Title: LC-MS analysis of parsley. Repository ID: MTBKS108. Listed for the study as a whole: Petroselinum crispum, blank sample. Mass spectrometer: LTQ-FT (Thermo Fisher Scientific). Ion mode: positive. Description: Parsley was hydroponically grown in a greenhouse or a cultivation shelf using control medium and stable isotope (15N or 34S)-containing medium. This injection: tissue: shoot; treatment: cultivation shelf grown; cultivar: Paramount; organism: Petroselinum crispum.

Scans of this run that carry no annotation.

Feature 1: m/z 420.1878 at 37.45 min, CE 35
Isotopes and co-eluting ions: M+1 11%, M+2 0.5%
{"mz": [205.024, 223.038, 240.836, 258.826, 270.969, 288.278, 294.893, 300.211, 376.327, 401.397, 402.217, 402.887], "I": [43, 414, 230, 378, 215, 139, 1000, 89, 43, 200, 382, 350]}

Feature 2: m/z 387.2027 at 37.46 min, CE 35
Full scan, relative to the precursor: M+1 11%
{"mz": [136.892, 149.102, 166.951, 207.120, 210.965, 224.935, 230.272, 270.190, 277.004, 285.090, 307.277, 312.262, 314.332, 323.231, 325.121, 341.216, 343.251, 358.710, 368.140, 369.006, 370.045, 378.325], "I": [51, 68, 431, 1000, 166, 482, 60, 40, 40, 43, 127, 48, 121, 155, 64, 88, 239, 102, 266, 771, 60, 175]}

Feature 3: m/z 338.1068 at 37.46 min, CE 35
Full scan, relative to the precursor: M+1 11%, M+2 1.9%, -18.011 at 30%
{"mz": [274.087, 302.116, 320.114], "I": [55, 44, 1000]}

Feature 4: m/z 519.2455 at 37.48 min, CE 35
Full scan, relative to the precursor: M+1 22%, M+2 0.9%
{"mz": [255.290, 270.915, 306.907, 343.238, 366.885, 369.375, 387.333, 395.154, 403.872, 441.308, 452.690, 458.425, 484.472, 488.307, 501.474], "I": [316, 979, 1000, 538, 277, 320, 341, 223, 242, 378, 396, 503, 702, 240, 278]}

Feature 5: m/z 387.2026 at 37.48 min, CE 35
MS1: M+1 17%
{"mz": [135.157, 149.096, 167.091, 193.190, 194.078, 207.083, 211.097, 225.204, 253.992, 260.258, 297.345, 311.275, 317.351, 324.796, 325.920, 339.305, 340.777, 343.280, 351.200, 355.335, 357.278, 358.165, 369.285, 378.265], "I": [45, 87, 522, 59, 69, 1000, 66, 338, 56, 46, 46, 84, 52, 88, 146, 72, 142, 231, 59, 176, 42, 70, 788, 153]}

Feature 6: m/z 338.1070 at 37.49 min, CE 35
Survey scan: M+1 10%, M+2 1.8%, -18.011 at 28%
{"mz": [256.123, 274.144, 320.088], "I": [40, 62, 1000]}

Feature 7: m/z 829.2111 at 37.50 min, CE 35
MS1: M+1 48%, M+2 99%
{"mz": [286.066, 301.080], "I": [93, 1000]}

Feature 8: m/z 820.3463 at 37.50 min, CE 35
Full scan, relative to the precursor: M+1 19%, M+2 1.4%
{"mz": [300.976, 456.170, 494.552, 615.535, 658.249, 687.291, 692.103, 703.547, 734.268, 744.675, 754.524, 756.585, 758.133, 768.431, 776.250, 776.869, 778.665, 783.404, 784.368, 793.949, 796.127, 801.605], "I": [235, 320, 376, 461, 376, 459, 292, 347, 518, 630, 517, 518, 262, 320, 320, 347, 770, 348, 376, 821, 431, 1000]}

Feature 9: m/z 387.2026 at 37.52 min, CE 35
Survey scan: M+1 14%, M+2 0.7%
{"mz": [148.989, 167.057, 189.221, 193.072, 207.059, 225.024, 254.116, 307.281, 314.206, 341.361, 343.426, 351.275, 367.816, 369.031, 369.686, 377.835], "I": [107, 338, 125, 164, 1000, 384, 47, 138, 69, 163, 263, 79, 72, 670, 116, 51]}

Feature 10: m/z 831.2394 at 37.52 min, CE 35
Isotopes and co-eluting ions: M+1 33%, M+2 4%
{"mz": [286.174, 301.122], "I": [89, 1000]}

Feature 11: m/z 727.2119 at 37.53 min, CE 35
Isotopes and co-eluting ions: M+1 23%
{"mz": [271.082, 317.118, 433.152, 479.178, 565.257, 595.153], "I": [504, 187, 1000, 194, 124, 895]}

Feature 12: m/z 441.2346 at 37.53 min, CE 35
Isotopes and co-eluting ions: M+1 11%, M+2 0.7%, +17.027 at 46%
{"mz": [192.902, 279.125, 302.268, 309.016, 315.286, 368.408, 370.724, 379.366, 395.659, 396.356, 405.982, 410.115, 416.991, 423.194, 427.053], "I": [222, 491, 694, 276, 239, 149, 186, 168, 204, 255, 204, 258, 485, 1000, 168]}

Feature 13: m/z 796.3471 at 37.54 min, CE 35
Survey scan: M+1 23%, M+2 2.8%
{"mz": [320.142, 324.776, 338.126, 341.164, 343.163, 356.121, 426.314, 458.286, 460.142, 469.217, 500.406, 563.113, 567.191, 573.528, 581.330, 587.368, 626.133, 634.674, 669.335, 714.559, 719.580, 734.303, 742.492, 748.459, 767.701, 777.523, 778.510, 779.782], "I": [388, 165, 374, 165, 194, 1000, 194, 296, 165, 253, 209, 206, 337, 166, 343, 224, 165, 297, 209, 238, 237, 253, 165, 179, 629, 402, 548, 252]}

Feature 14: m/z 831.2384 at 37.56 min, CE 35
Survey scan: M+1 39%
{"mz": [286.088, 301.095], "I": [88, 1000]}

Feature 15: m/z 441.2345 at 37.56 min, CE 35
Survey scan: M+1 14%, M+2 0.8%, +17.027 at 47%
{"mz": [240.182, 279.144, 305.931, 309.028, 320.796, 344.264, 347.831, 356.226, 368.882, 375.739, 383.164, 396.322, 397.935, 409.030, 413.092, 418.304, 423.309], "I": [625, 401, 139, 321, 154, 122, 438, 207, 442, 1000, 204, 254, 499, 351, 121, 238, 570]}

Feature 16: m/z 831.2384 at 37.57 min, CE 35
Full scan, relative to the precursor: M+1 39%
{"mz": [286.068, 301.110, 302.124], "I": [95, 1000, 102]}

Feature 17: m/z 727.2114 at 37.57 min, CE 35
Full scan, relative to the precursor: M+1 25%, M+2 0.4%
{"mz": [271.101, 317.151, 433.168, 479.089, 565.201, 595.151], "I": [470, 222, 1000, 194, 117, 841]}

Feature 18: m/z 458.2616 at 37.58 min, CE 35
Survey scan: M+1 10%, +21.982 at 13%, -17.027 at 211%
{"mz": [287.076, 288.114, 306.283, 400.110, 414.328, 415.368, 420.388, 440.254, 447.833], "I": [60, 188, 1000, 55, 48, 90, 50, 272, 70]}

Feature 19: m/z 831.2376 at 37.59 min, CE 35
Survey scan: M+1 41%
{"mz": [286.086, 301.095, 302.184], "I": [86, 1000, 113]}

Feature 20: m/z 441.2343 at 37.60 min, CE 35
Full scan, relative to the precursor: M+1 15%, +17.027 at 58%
{"mz": [169.062, 309.246, 339.412, 351.391, 353.222, 361.283, 367.842, 375.707, 397.460, 405.910, 412.709, 413.853, 423.189, 431.958], "I": [350, 206, 177, 163, 222, 206, 516, 134, 119, 305, 220, 163, 1000, 191]}

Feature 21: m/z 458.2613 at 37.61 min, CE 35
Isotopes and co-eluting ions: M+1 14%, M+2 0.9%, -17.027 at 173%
{"mz": [288.222, 296.306, 306.194, 440.321, 441.075], "I": [163, 43, 1000, 142, 72]}

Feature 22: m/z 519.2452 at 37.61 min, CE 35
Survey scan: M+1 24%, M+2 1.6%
{"mz": [232.188, 254.129, 307.228, 307.964, 344.260, 373.296, 388.078, 413.200, 415.657, 417.185, 435.011, 474.430, 477.071, 483.881, 502.294, 503.459, 506.531, 510.789], "I": [79, 164, 79, 106, 175, 128, 114, 93, 273, 51, 107, 297, 372, 86, 1000, 220, 79, 79]}

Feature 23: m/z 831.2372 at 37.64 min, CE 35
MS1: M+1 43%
{"mz": [286.120, 301.132, 302.133], "I": [86, 1000, 94]}

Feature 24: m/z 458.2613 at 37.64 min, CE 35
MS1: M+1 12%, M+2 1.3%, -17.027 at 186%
{"mz": [288.128, 306.217, 415.381, 440.392], "I": [67, 1000, 228, 241]}

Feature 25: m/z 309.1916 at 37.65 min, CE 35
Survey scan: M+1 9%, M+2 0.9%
{"mz": [100.954, 130.995, 136.948, 145.071, 146.925, 157.113, 165.023, 179.994, 198.918, 210.153, 216.999, 225.129, 238.132, 251.189, 255.315, 260.082, 263.069, 273.156, 274.182, 277.142, 281.205, 291.203, 300.126], "I": [44, 70, 65, 200, 288, 74, 273, 109, 53, 57, 66, 53, 159, 148, 87, 45, 234, 83, 44, 195, 48, 1000, 150]}

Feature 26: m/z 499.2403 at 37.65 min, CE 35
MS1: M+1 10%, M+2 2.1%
{"mz": [253.213, 321.118, 323.136, 336.281, 359.214, 361.366, 371.413, 378.458, 395.237, 412.403, 413.299, 433.266, 434.194, 454.295, 455.234, 479.251, 480.763, 481.724, 482.524], "I": [59, 45, 1000, 41, 59, 44, 56, 56, 59, 231, 56, 320, 60, 95, 52, 88, 104, 521, 98]}

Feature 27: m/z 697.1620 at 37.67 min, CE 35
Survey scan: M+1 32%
{"mz": [287.121, 329.157, 449.136, 517.225, 535.073], "I": [1000, 65, 607, 71, 206]}

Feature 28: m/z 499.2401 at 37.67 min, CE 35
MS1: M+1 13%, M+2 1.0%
{"mz": [323.231, 397.030, 412.204, 433.254, 453.360, 455.317, 462.196, 479.284, 481.447, 482.330], "I": [1000, 47, 87, 104, 56, 48, 56, 106, 200, 268]}

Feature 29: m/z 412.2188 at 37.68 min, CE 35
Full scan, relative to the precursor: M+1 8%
{"mz": [135.027, 157.117, 158.997, 203.060, 219.161, 249.176, 253.196, 266.235, 269.124, 270.159, 277.264, 282.265, 290.870, 295.082, 317.225, 322.106, 323.178, 323.803, 331.982, 338.252, 346.355, 367.164, 368.168, 380.867, 383.144, 385.313, 394.353, 395.240], "I": [193, 274, 87, 154, 95, 246, 94, 148, 87, 118, 87, 125, 140, 461, 110, 102, 625, 199, 117, 110, 110, 270, 262, 117, 87, 111, 1000, 457]}

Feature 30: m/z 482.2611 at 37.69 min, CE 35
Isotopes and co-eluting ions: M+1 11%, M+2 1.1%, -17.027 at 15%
{"mz": [153.158, 185.025, 200.856, 292.205, 298.269, 305.097, 307.835, 320.282, 353.240, 358.181, 368.220, 383.254, 408.224, 415.489, 422.234, 439.457, 446.372, 454.427, 464.289], "I": [263, 162, 113, 113, 257, 164, 214, 162, 150, 197, 91, 126, 138, 360, 138, 416, 288, 187, 1000]}

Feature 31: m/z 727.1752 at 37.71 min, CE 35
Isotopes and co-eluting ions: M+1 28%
{"mz": [271.194, 317.112, 359.206, 433.227, 479.097, 547.115, 565.172, 595.186], "I": [139, 1000, 73, 278, 775, 74, 221, 194]}

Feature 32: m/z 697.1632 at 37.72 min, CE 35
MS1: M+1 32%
{"mz": [287.117, 329.215, 449.089, 517.138, 535.054], "I": [1000, 71, 663, 73, 288]}

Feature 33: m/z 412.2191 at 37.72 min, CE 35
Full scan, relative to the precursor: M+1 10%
{"mz": [145.061, 163.065, 189.163, 195.820, 248.997, 250.246, 263.086, 268.081, 281.213, 282.328, 295.151, 296.261, 305.381, 306.308, 317.104, 322.180, 323.329, 326.362, 335.062, 347.839, 352.993, 366.275, 370.151, 388.856, 393.342, 395.233, 396.220, 402.732], "I": [89, 85, 56, 125, 560, 96, 281, 70, 60, 246, 109, 126, 74, 55, 197, 439, 1000, 55, 74, 123, 139, 223, 60, 55, 568, 530, 65, 107]}

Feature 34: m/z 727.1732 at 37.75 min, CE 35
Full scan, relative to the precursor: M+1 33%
{"mz": [317.176, 359.236, 433.283, 479.079, 547.205, 565.068], "I": [1000, 68, 51, 676, 71, 201]}

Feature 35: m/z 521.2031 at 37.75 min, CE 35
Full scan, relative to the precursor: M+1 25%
{"mz": [193.980, 292.224, 325.156, 341.307, 345.159, 358.256, 359.240, 385.289, 389.009, 391.183, 392.241, 397.399, 400.441, 416.354, 417.357, 431.279, 435.321, 454.384, 459.129, 461.449, 477.289, 478.553, 480.122, 503.379], "I": [76, 80, 49, 222, 757, 65, 102, 55, 44, 86, 49, 76, 81, 49, 552, 76, 203, 76, 76, 262, 1000, 76, 70, 622]}

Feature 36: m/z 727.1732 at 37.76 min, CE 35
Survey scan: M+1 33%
{"mz": [317.155, 359.201, 479.097, 547.120, 565.081], "I": [1000, 76, 775, 77, 245]}

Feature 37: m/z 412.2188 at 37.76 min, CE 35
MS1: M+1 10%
{"mz": [196.980, 201.148, 207.151, 232.917, 246.019, 249.156, 253.301, 263.055, 266.262, 282.258, 295.029, 314.279, 316.921, 323.272, 326.068, 333.161, 336.218, 336.892, 366.364, 367.244, 368.203, 369.413, 384.141, 393.312, 394.115, 394.776, 402.717, 403.371], "I": [63, 75, 45, 166, 54, 174, 156, 171, 76, 120, 454, 48, 309, 616, 83, 63, 45, 52, 77, 190, 60, 79, 57, 147, 308, 1000, 56, 66]}

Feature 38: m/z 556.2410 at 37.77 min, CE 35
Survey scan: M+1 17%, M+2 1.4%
{"mz": [193.059, 217.150, 323.205, 341.024, 358.657, 359.262, 390.790, 393.344, 394.254, 482.337, 502.135, 503.247, 520.935, 537.410, 538.276, 547.186], "I": [48, 57, 175, 408, 87, 66, 47, 98, 92, 44, 59, 77, 1000, 98, 135, 59]}

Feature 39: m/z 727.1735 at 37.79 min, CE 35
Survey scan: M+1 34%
{"mz": [317.194, 359.178, 479.131, 547.263, 565.067], "I": [1000, 73, 657, 70, 189]}

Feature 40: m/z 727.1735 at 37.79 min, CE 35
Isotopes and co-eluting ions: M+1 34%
{"mz": [317.190, 359.195, 479.081, 547.205, 565.077], "I": [1000, 77, 750, 72, 236]}

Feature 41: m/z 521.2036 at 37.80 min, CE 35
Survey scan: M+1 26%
{"mz": [271.169, 273.126, 335.297, 345.342, 370.239, 417.368, 435.039, 436.119, 453.150, 464.209, 475.150, 477.428, 485.130, 489.686, 502.339, 503.322, 504.439, 506.287, 513.003], "I": [252, 99, 88, 799, 55, 208, 214, 101, 68, 114, 101, 1000, 191, 174, 143, 570, 88, 166, 127]}

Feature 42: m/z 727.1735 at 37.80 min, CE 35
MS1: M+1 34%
{"mz": [317.053, 318.107, 319.122, 359.168, 360.259, 361.176, 479.139, 480.073, 481.211, 548.175, 549.242, 565.115, 566.250, 567.204], "I": [1000, 744, 651, 80, 63, 51, 379, 557, 805, 49, 94, 70, 166, 242]}

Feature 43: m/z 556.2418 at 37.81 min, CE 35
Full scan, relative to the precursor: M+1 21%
{"mz": [311.159, 323.167, 341.083, 358.892, 470.250, 520.937, 537.330, 538.341], "I": [52, 182, 365, 114, 65, 1000, 119, 151]}

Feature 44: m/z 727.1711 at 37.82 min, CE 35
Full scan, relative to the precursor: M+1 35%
{"mz": [317.142, 359.228, 479.126, 547.144, 565.089], "I": [1000, 78, 773, 77, 235]}

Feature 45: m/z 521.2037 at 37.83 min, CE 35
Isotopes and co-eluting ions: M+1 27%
{"mz": [246.051, 296.232, 345.299, 379.299, 389.282, 417.309, 435.162, 443.262, 461.652, 467.305, 475.242, 477.470, 503.076, 503.718, 504.494, 509.208, 511.675, 512.784], "I": [66, 64, 1000, 133, 72, 95, 95, 94, 133, 112, 103, 623, 114, 165, 64, 141, 88, 148]}

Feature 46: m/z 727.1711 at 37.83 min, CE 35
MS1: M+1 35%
{"mz": [317.150, 318.159, 359.183, 360.244, 479.153, 480.127, 547.340, 548.222, 565.315, 566.119], "I": [941, 942, 66, 86, 423, 1000, 42, 117, 117, 337]}

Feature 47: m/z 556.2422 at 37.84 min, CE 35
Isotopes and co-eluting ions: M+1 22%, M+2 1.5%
{"mz": [187.050, 217.271, 290.134, 311.296, 323.192, 341.167, 358.228, 359.020, 364.986, 378.953, 394.200, 396.360, 408.194, 409.426, 418.403, 448.233, 452.364, 466.329, 470.411, 471.501, 503.040, 511.193, 520.419, 521.089, 537.350, 538.208, 547.531], "I": [42, 52, 45, 276, 178, 755, 61, 206, 63, 45, 40, 63, 40, 64, 45, 53, 139, 68, 231, 80, 107, 40, 496, 1000, 150, 236, 42]}

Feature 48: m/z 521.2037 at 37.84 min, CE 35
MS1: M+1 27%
{"mz": [162.974, 297.143, 302.018, 327.135, 327.958, 330.362, 345.035, 354.089, 360.227, 375.186, 389.210, 401.472, 402.267, 421.448, 441.048, 446.956, 457.202, 460.840, 473.833, 476.297, 478.262, 486.948, 504.281, 505.217, 512.905], "I": [85, 110, 110, 46, 77, 108, 202, 77, 1000, 93, 77, 85, 118, 93, 68, 166, 60, 85, 110, 95, 213, 93, 705, 628, 242]}

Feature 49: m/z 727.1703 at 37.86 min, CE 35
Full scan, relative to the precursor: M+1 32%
{"mz": [317.125, 318.159, 359.185, 360.252, 479.128, 480.097, 547.377, 548.220, 565.231, 566.159], "I": [983, 949, 57, 91, 470, 1000, 49, 114, 115, 317]}

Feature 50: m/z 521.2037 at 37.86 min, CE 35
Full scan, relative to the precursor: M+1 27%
{"mz": [147.031, 188.211, 231.072, 282.054, 295.157, 312.292, 324.323, 327.225, 346.327, 359.060, 360.193, 371.941, 375.271, 384.279, 389.270, 391.306, 429.470, 440.873, 477.486, 478.252, 485.523, 486.519, 499.707, 503.364, 504.303, 512.950, 513.775], "I": [138, 102, 115, 200, 126, 195, 186, 101, 334, 198, 740, 185, 222, 198, 174, 89, 116, 474, 174, 198, 335, 231, 354, 372, 1000, 171, 174]}

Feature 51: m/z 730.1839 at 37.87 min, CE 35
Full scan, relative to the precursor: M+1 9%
{"mz": [317.130, 318.155, 319.141, 359.172, 360.173, 361.273, 479.156, 480.175, 481.148, 482.201, 548.373, 549.241, 565.123, 566.232, 567.141, 711.368], "I": [1000, 757, 763, 68, 58, 67, 376, 522, 941, 63, 47, 119, 77, 165, 387, 47]}
